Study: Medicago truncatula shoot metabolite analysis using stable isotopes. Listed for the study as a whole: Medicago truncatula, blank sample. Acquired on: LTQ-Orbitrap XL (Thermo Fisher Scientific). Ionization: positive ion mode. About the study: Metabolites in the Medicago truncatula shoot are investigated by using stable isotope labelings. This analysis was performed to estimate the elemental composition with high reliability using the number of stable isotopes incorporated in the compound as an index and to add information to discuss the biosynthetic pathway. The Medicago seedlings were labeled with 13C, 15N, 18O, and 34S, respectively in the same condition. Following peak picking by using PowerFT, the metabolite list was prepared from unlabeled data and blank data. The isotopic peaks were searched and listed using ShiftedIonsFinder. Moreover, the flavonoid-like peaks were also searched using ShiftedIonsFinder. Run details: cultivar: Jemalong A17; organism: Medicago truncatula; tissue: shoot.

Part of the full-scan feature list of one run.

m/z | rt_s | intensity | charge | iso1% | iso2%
127.039 | 1448 | 2.7e5 | - | - | -
837.377 | 1448 | 2.7e5 | - | - | -
517.317 | 1448 | 2.6e5 | 1 | 30 | -
696.397 | 1448 | 2.5e5 | 1 | 37 | -
859.359 | 1448 | 2.3e5 | 1 | 48 | -
720.309 | 1448 | 2.1e5 | 1 | 35 | -
961.227 | 1448 | 2.0e5 | - | - | -
267.072 | 1448 | 1.7e5 | - | - | -
783.357 | 1448 | 1.6e5 | - | - | -
473.112 | 1448 | 1.6e5 | 1 | 21 | -
438.166 | 1448 | 1.6e5 | - | - | -
679.371 | 1448 | 1.6e5 | 1 | 44 | -
321.170 | 1448 | 1.5e5 | - | - | -
347.150 | 1448 | 1.5e5 | - | - | -
727.284 | 1450 | 7.3e5 | 1 | 39 | -
868.383 | 1450 | 3.9e5 | 1 | 44 | -
478.229 | 1450 | 3.7e5 | 1 | 22 | -
972.373 | 1450 | 3.3e5 | - | - | -
354.177 | 1450 | 2.0e5 | - | - | -
464.177 | 1450 | 1.6e5 | - | - | -
455.153 | 1452 | 6.2e5 | 1 | 22 | 40
559.143 | 1452 | 5.0e5 | 1 | 23 | -
501.140 | 1452 | 3.7e5 | 1 | 32 | -
313.108 | 1452 | 3.1e5 | - | - | -
582.219 | 1452 | 2.5e5 | - | - | -
431.156 | 1452 | 2.2e5 | 1 | 21 | -
288.058 | 1452 | 1.9e5 | - | - | -
355.118 | 1452 | 1.6e5 | - | - | -
379.139 | 1452 | 1.4e5 | - | - | -
607.334 | 1452 | 1.4e5 | - | - | -
167.107 | 1452 | 1.3e5 | - | - | -
331.118 | 1452 | 1.3e5 | - | - | -
483.130 | 1452 | 1.3e5 | - | - | -
986.352 | 1452 | 1.2e5 | - | - | -
388.161 | 1454 | 4.8e5 | - | - | -
639.267 | 1454 | 3.3e5 | 1 | 31 | -
542.215 | 1454 | 2.6e5 | 1 | 35 | -
1137.571 | 1454 | 2.1e5 | 1 | 67 | -
393.116 | 1454 | 1.3e5 | - | - | -
827.252 | 1454 | 1.3e5 | - | - | -
